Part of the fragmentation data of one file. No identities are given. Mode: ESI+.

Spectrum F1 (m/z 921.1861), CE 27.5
(178.0622 4) (255.0284 7)
(259.0601 2) (269.0439 2)
(283.0234 2) (287.0544 7)
(297.0389 2) (300.0259 3)
(315.0493 40) (330.0728 17)
(345.0963 100) (346.0997 3)
(457.0539 2) (487.1023 3)
(549.1016 1) (559.0863 1)
(577.0969 25) (578.1024 2)

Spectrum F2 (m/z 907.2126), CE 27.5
(137.0231 5) (405.0591 6)
(433.0540 11) (447.0695 4)
(459.0614 7) (463.1020 11)
(466.0888 7) (477.1194 4)
(481.1125 15) (505.1123 18)
(507.1339 15) (523.1222 6)
(549.1025 9) (551.1180 18)
(567.1123 5) (577.0961 7)
(595.1077 34) (613.1179 100)

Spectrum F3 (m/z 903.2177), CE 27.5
(178.0623 2) (205.0495 2)
(429.0600 3) (457.0536 6)
(466.0902 2) (483.0316 3)
(487.1025 14) (501.0406 3)
(503.1024 2) (513.0815 3)
(516.0682 3) (531.0920 5)
(549.1022 10) (559.0867 3)
(563.1163 2) (577.0968 100)
(578.0996 5) (609.1230 11)

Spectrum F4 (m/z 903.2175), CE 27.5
(178.0626 2) (205.0495 2)
(401.0650 2) (429.0585 3)
(457.0532 6) (483.0345 3)
(487.1025 13) (501.0414 3)
(503.1003 2) (513.0811 3)
(516.0682 3) (531.0922 5)
(549.1022 9) (559.0872 3)
(563.1177 2) (577.0969 100)
(578.1005 5) (609.1234 11)

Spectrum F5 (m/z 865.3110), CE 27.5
(81.0332 2) (178.0622 6)
(179.0700 2) (193.0858 2)
(246.0523 2) (274.0468 8)
(301.0351 2) (316.0572 5)
(331.0438 4) (331.0803 22)
(346.0679 4) (359.0757 16)
(360.0827 2) (361.0914 9)
(523.1562 2) (553.2062 24)
(571.2165 100) (572.2203 6)

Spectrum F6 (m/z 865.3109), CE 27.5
(91.0547 3) (163.0387 3)
(178.0622 15) (179.0697 3)
(193.0858 4) (223.0234 3)
(329.0654 4) (331.0449 3)
(343.0444 4) (346.0670 3)
(360.0833 7) (361.0910 11)
(373.0913 21) (397.0905 3)
(535.1952 4) (553.2062 19)
(571.2163 100) (572.2198 6)

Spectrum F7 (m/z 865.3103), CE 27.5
(167.0702 7) (169.0130 9)
(178.0623 11) (191.0701 10)
(193.0858 26) (274.0469 9)
(313.0338 7) (317.0651 13)
(329.0651 23) (331.0804 32)
(342.0730 10) (345.0599 19)
(346.0669 7) (359.0756 73)
(360.0832 100) (361.0908 52)
(553.2066 11) (571.2167 64)

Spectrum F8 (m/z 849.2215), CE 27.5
(153.0180 4) (163.0388 5)
(178.0622 19) (191.0698 5)
(269.0440 5) (285.0749 9)
(297.0394 5) (301.0697 5)
(312.0621 11) (313.0694 16)
(315.0498 16) (329.0648 10)
(330.0726 8) (344.0884 35)
(345.0960 21) (657.1222 5)
(687.1693 100) (688.1721 10)

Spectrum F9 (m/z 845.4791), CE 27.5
(67.0550 1) (79.0549 1)
(87.9830 1) (150.8098 1)
(344.8477 1) (845.4794 100)

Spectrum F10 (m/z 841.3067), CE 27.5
(417.2080 6) (431.1803 9)
(433.2397 13) (444.1907 8)
(445.1963 11) (459.2173 65)
(460.2240 17) (461.2335 15)
(473.2341 5) (519.2339 11)
(531.2396 5) (547.2700 60)
(591.2601 4) (606.2831 100)
(607.2907 80) (608.2947 4)
(797.3151 7) (841.3073 10)

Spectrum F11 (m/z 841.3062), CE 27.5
(417.2094 5) (431.1773 7)
(433.2394 12) (444.1899 6)
(445.1967 11) (459.2169 70)
(460.2236 20) (461.2328 13)
(473.2347 5) (519.2340 12)
(547.2693 62) (548.2720 6)
(591.2601 5) (606.2827 100)
(607.2900 66) (797.3149 5)
(823.2964 9) (841.3063 16)

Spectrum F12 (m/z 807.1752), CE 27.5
(153.0181 15) (195.0646 3)
(205.0494 4) (387.0485 4)
(415.0440 13) (417.0578 3)
(418.1051 4) (430.0679 3)
(432.0846 4) (445.0968 12)
(446.1003 4) (447.1070 4)
(450.0942 10) (475.1021 3)
(597.0664 5) (627.1130 5)
(645.1230 100) (646.1260 6)

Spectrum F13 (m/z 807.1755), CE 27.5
(70.0600 2) (137.0237 2)
(137.0596 3) (153.0182 7)
(167.0702 2) (312.0618 3)
(315.0472 3) (345.0975 7)
(346.0995 4) (415.0450 6)
(432.0858 2) (445.0973 6)
(447.1086 2) (450.0941 5)
(597.0654 5) (627.1130 4)
(645.1232 100) (646.1249 8)

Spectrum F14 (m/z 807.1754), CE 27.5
(153.0181 16) (167.0704 3)
(177.0548 2) (195.0648 3)
(205.0495 4) (387.0485 3)
(415.0444 11) (417.0600 3)
(418.1062 2) (432.0835 3)
(445.0956 9) (446.1011 2)
(447.1079 3) (450.0941 8)
(597.0669 4) (627.1127 5)
(645.1232 100) (646.1255 6)

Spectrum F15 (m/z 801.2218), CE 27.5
(153.0183 1) (163.0389 1)
(178.0622 4) (255.0284 6)
(259.0597 1) (269.0439 2)
(283.0235 1) (287.0545 8)
(297.0390 2) (299.0551 1)
(300.0259 3) (313.0711 1)
(315.0493 39) (316.0527 1)
(330.0728 17) (345.0962 100)
(346.0997 4)

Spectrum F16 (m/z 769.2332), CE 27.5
(147.0440 2) (153.0179 1)
(177.0544 3) (178.0622 3)
(255.0285 5) (259.0596 1)
(269.0445 2) (283.0232 1)
(287.0547 6) (297.0390 2)
(299.0550 1) (300.0267 2)
(312.0627 1) (315.0493 39)
(316.0521 1) (330.0729 17)
(345.0963 100) (346.1003 3)

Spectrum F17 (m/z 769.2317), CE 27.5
(145.0279 1) (153.0184 1)
(177.0544 2) (178.0622 3)
(255.0284 6) (259.0601 2)
(269.0440 2) (283.0230 1)
(287.0546 7) (297.0392 2)
(299.0543 1) (300.0260 2)
(312.0616 1) (313.0693 1)
(315.0494 40) (330.0728 18)
(345.0963 100) (346.0997 3)

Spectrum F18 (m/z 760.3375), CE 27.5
(62.0608 17) (173.0596 12)
(181.0645 11) (195.0805 9)
(199.0751 15) (211.0751 18)
(213.0906 21) (256.1454 29)
(266.1298 18) (283.0597 71)
(284.1402 42) (319.0445 10)
(349.1429 11) (377.1377 29)
(395.1483 20) (413.1591 31)
(469.1851 37) (487.1957 100)

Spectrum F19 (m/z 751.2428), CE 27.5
(97.0651 5) (178.0623 5)
(179.0696 1) (193.0854 2)
(246.0523 2) (274.0469 7)
(316.0573 4) (329.0275 1)
(331.0437 3) (331.0802 20)
(346.0682 3) (359.0755 17)
(360.0821 2) (361.0910 5)
(427.1019 6) (442.1255 2)
(457.1486 100) (458.1523 8)

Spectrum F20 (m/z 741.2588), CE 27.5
(146.0121 4) (158.9963 3)
(164.0230 8) (174.0075 3)
(174.9912 3) (177.0069 7)
(189.0068 11) (207.0173 11)
(218.0700 4) (231.0538 5)
(276.0751 10) (291.0746 17)
(309.0849 3) (362.1116 14)
(390.1066 100) (391.1093 3)
(408.1172 12) (741.2553 3)

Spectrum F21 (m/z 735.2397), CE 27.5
(119.0190 10) (145.0344 26)
(155.0187 10) (157.0344 11)
(161.0292 6) (173.0295 13)
(175.0450 5) (185.0293 12)
(187.0447 4) (203.0398 7)
(221.0502 5) (235.0658 20)
(253.0766 19) (301.0765 6)
(319.0869 38) (349.0974 100)
(367.1086 12) (409.1186 25)

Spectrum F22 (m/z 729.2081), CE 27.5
(98.9756 19) (137.0595 25)
(195.0500 17) (219.0495 31)
(221.0493 19) (237.0605 34)
(244.0425 100) (262.0535 17)
(264.0474 21) (279.0700 22)
(307.0660 19) (321.0819 20)
(348.0685 65) (363.0919 18)
(381.1025 62) (399.1132 88)
(417.1235 17) (729.2062 52)

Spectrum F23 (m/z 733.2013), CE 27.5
(119.0190 20) (143.0188 12)
(145.0273 38) (155.0186 10)
(161.0293 18) (173.0296 19)
(177.0544 89) (185.0293 36)
(197.0293 14) (203.0399 13)
(215.0397 12) (245.0503 92)
(305.0715 11) (390.1067 16)
(391.1068 15) (409.0949 10)
(451.1081 100) (469.1194 12)

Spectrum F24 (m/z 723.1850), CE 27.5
(98.9756 29) (116.9860 20)
(128.9858 13) (158.9962 15)
(170.9962 15) (177.0068 19)
(189.0068 21) (201.0068 44)
(219.0173 40) (237.0278 17)
(243.0174 18) (261.0277 81)
(279.0384 45) (291.0382 14)
(321.0487 33) (381.0699 25)
(399.0802 21) (441.0910 100)

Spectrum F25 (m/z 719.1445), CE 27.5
(61.0292 7) (85.0290 5)
(97.0288 3) (137.0233 34)
(303.0485 6) (377.0647 3)
(405.0587 3) (407.0748 5)
(421.0537 8) (423.0697 4)
(467.0969 28) (475.0650 7)
(493.0761 4) (511.0861 4)
(521.0708 5) (539.0815 9)
(557.0920 100) (558.0959 4)

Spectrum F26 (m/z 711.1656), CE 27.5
(367.0782 100) (368.0818 3)
(408.1053 1)

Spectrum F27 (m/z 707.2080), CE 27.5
(119.0191 10) (131.0188 6)
(143.0187 14) (145.0345 5)
(155.0188 8) (161.0293 18)
(173.0295 18) (185.0294 30)
(197.0294 11) (203.0400 12)
(215.0397 8) (227.0395 8)
(245.0504 100) (263.0609 16)
(275.0605 10) (305.0713 11)
(365.0927 37) (425.1136 28)

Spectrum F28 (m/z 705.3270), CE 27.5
(67.0549 4) (79.0549 3)
(81.0340 3) (81.0704 3)
(93.0704 3) (225.1389 3)
(417.1684 3) (433.2017 4)
(447.2191 8) (475.2127 23)
(476.2190 4) (503.2073 3)
(535.2342 13) (548.2386 5)
(549.2521 5) (607.2537 10)
(608.2623 100) (609.2645 7)

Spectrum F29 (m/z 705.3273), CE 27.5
(225.1378 4) (237.1390 2)
(417.1715 5) (418.1795 2)
(431.1875 2) (432.1946 2)
(433.2015 6) (447.2187 9)
(475.2125 21) (476.2191 5)
(503.2098 2) (535.2339 15)
(547.2339 2) (548.2426 3)
(549.2490 6) (607.2543 9)
(608.2622 100) (609.2657 5)

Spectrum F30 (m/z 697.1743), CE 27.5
(151.0751 4) (178.0624 5)
(179.0699 4) (205.0857 9)
(255.0283 6) (287.0538 6)
(315.0492 36) (330.0728 18)
(345.0963 100) (346.0988 4)
(413.0658 4) (429.0598 4)
(445.0912 6) (457.0546 13)
(463.1008 4) (472.0793 5)
(505.1120 89) (506.1144 5)

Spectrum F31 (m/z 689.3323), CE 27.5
(441.2110 1) (455.1864 2)
(459.2191 5) (460.2250 1)
(469.1959 5) (470.2127 2)
(483.2173 19) (484.2257 9)
(485.2301 4) (499.2490 1)
(533.2563 2) (557.2536 2)
(587.2679 2) (592.2683 5)
(616.2671 12) (617.2747 6)
(629.3159 2) (689.3325 100)

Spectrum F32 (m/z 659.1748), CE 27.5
(104.9245 3) (122.1030 3)
(177.0544 4) (197.1934 3)
(255.0280 5) (287.0546 10)
(300.0276 3) (315.0490 46)
(315.0848 4) (326.8077 3)
(330.0734 23) (345.0961 100)
(346.0977 4) (659.1665 13)

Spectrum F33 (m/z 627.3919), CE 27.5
(56.9656 20) (67.0549 2)
(71.9526 3) (110.9754 3)
(128.9859 8) (146.9963 11)
(161.0124 3) (165.0067 3)
(189.0431 3) (263.0952 3)
(303.1264 2) (315.1625 43)
(331.1581 3) (333.1731 100)
(334.1768 3) (351.1837 56)
(356.1891 19) (374.1997 11)

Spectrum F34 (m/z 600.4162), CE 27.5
(79.0546 55) (81.0706 64)
(91.0546 49) (93.0699 47)
(95.0858 49) (107.0857 88)
(119.0859 92) (121.1012 52)
(133.0856 64) (135.0809 49)
(135.1169 54) (145.1012 74)
(147.1166 49) (165.0913 51)
(171.1168 60) (221.1534 100)
(352.2404 74) (600.4102 54)

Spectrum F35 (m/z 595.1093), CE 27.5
(177.0551 4) (178.0622 5)
(205.0502 4) (287.0547 16)
(301.0699 28) (345.0981 8)
(346.1003 7) (347.1024 11)
(429.0576 4) (457.0531 9)
(483.0311 4) (487.1029 13)
(501.0415 8) (516.0673 4)
(531.0920 7) (549.1025 18)
(559.0858 8) (577.0971 100)

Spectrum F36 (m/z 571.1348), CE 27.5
(119.0191 26) (143.0187 18)
(145.0346 14) (155.0184 14)
(157.0346 9) (161.0293 30)
(173.0294 24) (185.0294 41)
(197.0293 19) (203.0395 14)
(227.0401 9) (245.0505 100)
(263.0612 11) (275.0610 16)
(289.0398 11) (305.0717 10)
(307.0512 13) (365.0924 15)

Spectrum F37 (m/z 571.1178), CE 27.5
(56.9656 11) (98.9757 36)
(110.9755 9) (116.9860 15)
(128.9859 11) (143.0016 7)
(146.9961 6) (152.9857 7)
(158.9964 8) (170.9964 9)
(177.0069 7) (219.0175 16)
(233.0313 7) (237.0280 25)
(251.0436 71) (269.0540 20)
(365.0751 100) (383.0855 36)

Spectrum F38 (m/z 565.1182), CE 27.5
(153.0180 8) (191.0337 2)
(201.0544 3) (225.1017 2)
(229.0494 9) (253.0965 2)
(257.0443 11) (266.1042 2)
(271.0602 6) (285.0392 10)
(294.0988 2) (302.0413 4)
(317.0652 100) (318.0693 2)
(339.0973 2) (469.1219 2)
(487.1344 2) (515.1290 5)

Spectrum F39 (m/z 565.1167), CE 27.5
(69.0341 2) (85.0289 4)
(127.0391 3) (150.0311 3)
(153.0181 10) (177.0544 3)
(229.0489 7) (257.0445 5)
(271.0599 8) (285.0387 5)
(299.0541 3) (302.0418 4)
(317.0650 100) (427.0809 12)
(457.1314 3) (499.0655 15)
(529.1158 3) (547.1227 49)

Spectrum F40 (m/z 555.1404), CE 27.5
(119.0191 13) (131.0188 6)
(145.0344 33) (155.0187 15)
(157.0345 14) (161.0294 7)
(173.0294 17) (175.0451 7)
(185.0293 14) (187.0446 5)
(203.0398 8) (215.0398 6)
(221.0494 6) (235.0659 22)
(253.0765 20) (319.0872 40)
(349.0975 100) (367.1088 13)

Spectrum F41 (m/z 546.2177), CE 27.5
(97.0288 100) (105.0338 6)
(131.0705 1) (148.0517 2)
(219.0654 4) (237.0755 5)
(267.0663 1) (284.0667 1)
(299.0911 13) (384.1151 1)

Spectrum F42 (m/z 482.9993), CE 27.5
(232.9666 13) (234.9982 7)
(250.9773 17) (256.9666 15)
(258.9988 9) (274.9771 59)
(277.0097 13) (282.9995 15)
(292.9873 14) (298.9770 50)
(301.0100 29) (316.9876 100)
(340.0035 7) (358.9991 7)
(416.9886 11) (440.9877 51)
(443.0224 14) (458.9987 72)

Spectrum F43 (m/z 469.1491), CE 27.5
(91.0549 3) (107.0130 2)
(147.0075 2) (178.0621 3)
(211.0236 4) (233.0076 4)
(327.0488 2) (353.0646 4)
(355.0439 7) (369.0600 24)
(379.0809 5) (384.0836 5)
(399.1071 41) (400.1107 2)
(439.1000 3) (441.1542 10)
(451.1366 2) (469.1489 100)

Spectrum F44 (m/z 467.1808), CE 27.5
(53.0393 1) (55.0551 5)
(67.0424 3) (80.0501 22)
(81.0579 8) (82.0657 100)
(93.0579 1) (106.0655 1)
(108.0811 39) (147.0441 1)
(312.0599 1) (328.0816 1)
(360.1075 4) (372.1099 1)
(398.1224 3) (424.1377 1)
(449.1714 2) (467.1811 43)

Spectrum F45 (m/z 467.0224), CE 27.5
(234.9996 9) (253.0104 3)
(258.9996 26) (260.0001 3)
(277.0100 33) (278.0115 4)
(282.9994 51) (284.0003 6)
(301.0099 100) (302.0111 12)
(319.0201 6) (324.0258 4)
(401.0116 3) (406.9994 5)
(425.0103 23) (426.0123 4)
(443.0218 75) (444.0232 14)

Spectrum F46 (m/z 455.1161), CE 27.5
(69.7644 2) (69.7684 4)
(94.9306 1) (381.0587 1)
(455.1157 100)

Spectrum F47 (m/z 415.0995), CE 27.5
(85.0284 4) (94.0654 9)
(138.0547 7) (221.0489 4)
(302.1481 4) (359.0662 3)
(415.0992 100)

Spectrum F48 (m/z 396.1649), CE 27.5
(62.0608 100) (173.0596 21)
(187.0753 15) (188.0831 76)
(206.0934 5) (209.0959 7)
(215.0702 5) (225.0908 17)
(237.0909 5) (253.0856 28)
(255.1016 7) (261.0391 8)
(271.0967 11) (281.0805 36)
(299.0912 24) (317.1018 8)
(335.1122 29) (396.1668 7)

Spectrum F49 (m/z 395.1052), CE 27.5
(101.0087 10) (119.0191 20)
(127.0237 4) (143.0186 17)
(145.0344 20) (155.0184 5)
(157.0344 9) (161.0293 20)
(167.0188 11) (173.0292 10)
(185.0293 48) (197.0287 5)
(203.0398 67) (204.0406 4)
(215.0397 25) (233.0503 13)
(275.0607 100) (276.0640 6)

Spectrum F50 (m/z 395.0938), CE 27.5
(69.9684 15) (69.9724 7)
(101.0087 8) (119.0192 20)
(143.0191 18) (145.0344 13)
(155.0195 5) (157.0351 7)
(161.0290 21) (167.0191 15)
(173.0297 8) (185.0292 43)
(197.0308 7) (203.0399 74)
(215.0400 24) (233.0503 12)
(275.0609 97) (395.0947 100)

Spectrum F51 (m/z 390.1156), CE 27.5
(85.0291 2) (97.0287 1)
(119.0189 1) (146.0123 1)
(158.9967 1) (164.0235 2)
(177.0067 1) (220.0688 1)
(276.0749 2) (299.0648 1)
(362.1123 2) (390.1150 100)

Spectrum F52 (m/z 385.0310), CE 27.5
(98.9756 56) (116.9860 60)
(134.9964 49) (177.0094 15)
(219.0196 26) (258.9976 26)
(260.9972 29) (261.0307 100)
(262.0320 14) (277.0081 44)
(278.0099 15) (279.0061 50)
(284.9981 18) (301.0096 13)
(302.0119 9) (303.0084 35)
(304.0091 10) (385.0338 12)

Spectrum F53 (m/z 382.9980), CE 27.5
(56.9656 9) (98.9757 62)
(116.9861 63) (134.9964 47)
(153.0069 9) (234.9988 5)
(240.9865 5) (258.9976 62)
(259.9998 5) (277.0080 100)
(278.0103 9) (282.9993 14)
(284.0004 5) (300.0242 7)
(301.0100 28) (302.0111 9)
(359.0152 6) (377.0252 3)

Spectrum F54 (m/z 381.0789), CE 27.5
(73.9262 2) (201.0146 3)
(219.0273 3) (381.0791 100)

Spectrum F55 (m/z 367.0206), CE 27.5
(119.0190 7) (137.0294 4)
(177.0092 19) (178.0102 1)
(217.0405 3) (219.0197 26)
(220.0208 1) (225.0078 2)
(243.0194 6) (261.0301 100)
(262.0315 6) (278.0112 1)
(284.0008 2) (284.0461 6)
(301.0095 2) (302.0112 4)
(303.0083 2) (344.0222 2)

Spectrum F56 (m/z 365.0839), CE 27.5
(94.0656 13) (101.0089 14)
(119.0192 18) (128.9940 8)
(131.0193 15) (161.0291 13)
(173.0293 23) (185.0283 11)
(185.0428 49) (203.0524 100)
(220.0451 12) (227.0388 9)
(245.0497 49) (251.0430 11)
(263.0607 11) (345.9510 8)

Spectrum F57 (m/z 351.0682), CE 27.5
(56.0170 4) (189.0457 4)
(210.2018 5) (351.0681 100)

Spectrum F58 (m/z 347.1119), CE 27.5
(121.0285 14) (121.0648 23)
(137.0596 9) (139.0752 8)
(149.0232 57) (149.0596 21)
(151.0752 43) (153.0544 10)
(163.0753 8) (164.0832 11)
(167.0699 8) (181.0493 100)
(194.0202 9) (209.0443 32)
(317.0552 23) (319.1171 13)
(332.0805 7) (347.1068 65)

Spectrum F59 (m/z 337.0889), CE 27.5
(71.0213 6) (71.0249 5)
(100.9254 3) (133.0347 3)
(145.0350 5) (337.0887 100)

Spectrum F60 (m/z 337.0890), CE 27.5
(56.9655 12) (98.9757 16)
(101.0089 10) (116.9862 12)
(119.0191 17) (128.9861 9)
(133.0346 25) (145.0343 16)
(157.0344 13) (175.0445 24)
(185.0301 8) (187.0450 13)
(199.0444 8) (211.0455 12)
(247.0669 9) (277.0776 18)
(295.0877 39) (337.0896 100)

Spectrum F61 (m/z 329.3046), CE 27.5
(55.0549 1) (67.0549 3)
(69.0705 2) (81.0704 5)
(83.0860 1) (93.0704 1)
(95.0860 4) (98.9845 100)
(109.1014 2) (116.9949 4)
(123.1170 1) (174.9921 8)
(176.9894 4) (239.0341 3)
(271.0589 3) (299.0548 11)
(314.0778 3) (315.0492 4)

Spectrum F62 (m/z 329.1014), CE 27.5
(98.9845 78) (133.0283 3)
(137.0595 8) (148.0516 16)
(149.0596 3) (152.0100 3)
(153.0181 8) (162.0675 3)
(174.9917 6) (239.0337 4)
(243.0653 3) (269.0802 3)
(271.0595 7) (282.0508 3)
(283.0594 3) (299.0544 16)
(314.0779 36) (329.1012 100)

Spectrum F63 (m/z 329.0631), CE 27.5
(98.9845 36) (187.0385 5)
(217.0491 4) (230.0570 20)
(239.0339 6) (241.0491 6)
(243.0284 8) (254.0204 5)
(258.0522 15) (269.0442 24)
(273.0754 9) (286.0466 9)
(297.0391 4) (299.0544 19)
(301.0701 21) (314.0417 14)
(314.0783 7) (329.0652 100)

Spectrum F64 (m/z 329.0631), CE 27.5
(98.9845 36) (187.0385 5)
(217.0491 4) (230.0570 20)
(239.0339 6) (241.0491 6)
(243.0284 8) (254.0204 5)
(258.0522 15) (269.0442 24)
(273.0754 9) (286.0466 9)
(297.0391 4) (299.0544 19)
(301.0701 21) (314.0417 14)
(314.0783 7) (329.0652 100)

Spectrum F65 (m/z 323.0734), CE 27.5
(80.0033 5) (91.0285 5)
(92.0717 4) (143.0185 5)
(161.0293 8) (173.0303 4)
(175.9465 4) (185.0310 6)
(323.0737 100)

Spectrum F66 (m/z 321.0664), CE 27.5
(98.9757 11) (101.0087 31)
(115.0242 11) (119.0190 100)
(131.0188 20) (133.0345 29)
(137.0295 22) (161.0291 16)
(187.0088 32) (189.0240 16)
(191.0399 13) (205.0189 14)
(215.0036 40) (219.0171 11)
(229.0188 19) (233.0505 15)
(247.0298 66) (265.0406 13)

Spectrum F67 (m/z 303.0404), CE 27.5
(98.9755 2) (119.0190 9)
(137.0293 3) (177.0093 14)
(178.0105 4) (179.0068 2)
(217.0402 3) (219.0198 26)
(220.0207 7) (221.0174 9)
(243.0191 8) (244.0215 2)
(261.0302 100) (262.0316 29)
(263.0285 5) (284.0456 5)
(284.9983 2) (285.0458 2)

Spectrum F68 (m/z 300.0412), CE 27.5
(56.9655 6) (98.9757 33)
(116.9860 36) (134.9964 29)
(153.0069 7) (177.0092 27)
(178.0099 6) (179.0066 11)
(201.0096 6) (219.0197 100)
(220.0210 15) (221.0175 10)
(258.0299 15) (258.9959 26)
(263.0284 15) (276.0416 14)
(277.0047 39) (300.0423 20)

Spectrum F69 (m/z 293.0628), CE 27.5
(71.0071 13) (116.9861 7)
(161.9950 5) (224.8682 5)
(293.0627 100)

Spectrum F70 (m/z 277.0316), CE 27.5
(101.0087 47) (119.0189 100)
(131.0186 22) (133.0341 15)
(137.0295 22) (143.0186 27)
(145.0343 28) (155.0191 15)
(157.0344 64) (161.0293 92)
(171.0509 14) (173.0298 21)
(175.0448 63) (185.0293 32)
(187.0441 14) (203.0400 23)
(217.0555 13) (277.0313 63)

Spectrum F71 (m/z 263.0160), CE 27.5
(60.9097 19) (69.0103 18)
(85.0282 20) (119.0187 46)
(143.0187 67) (161.0293 86)
(173.0287 29) (263.0156 100)

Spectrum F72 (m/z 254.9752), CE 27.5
(110.8515 53) (192.9881 71)
(254.9746 100)

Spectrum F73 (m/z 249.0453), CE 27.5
(101.0087 33) (119.0191 100)
(131.0190 9) (137.0294 19)
(143.0188 18) (145.0344 6)
(149.0293 2) (159.0136 9)
(161.0294 64) (173.0295 5)
(177.0242 23) (179.0401 2)
(189.0241 19) (191.0400 14)
(201.0248 3) (207.0347 8)
(219.0349 4) (249.0453 16)

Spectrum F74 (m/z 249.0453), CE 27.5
(101.0087 33) (119.0191 100)
(131.0190 9) (137.0294 19)
(143.0188 18) (145.0344 6)
(149.0293 2) (159.0136 9)
(161.0294 64) (173.0295 5)
(177.0242 23) (179.0401 2)
(189.0241 19) (191.0400 14)
(201.0248 3) (207.0347 8)
(219.0349 4) (249.0453 16)
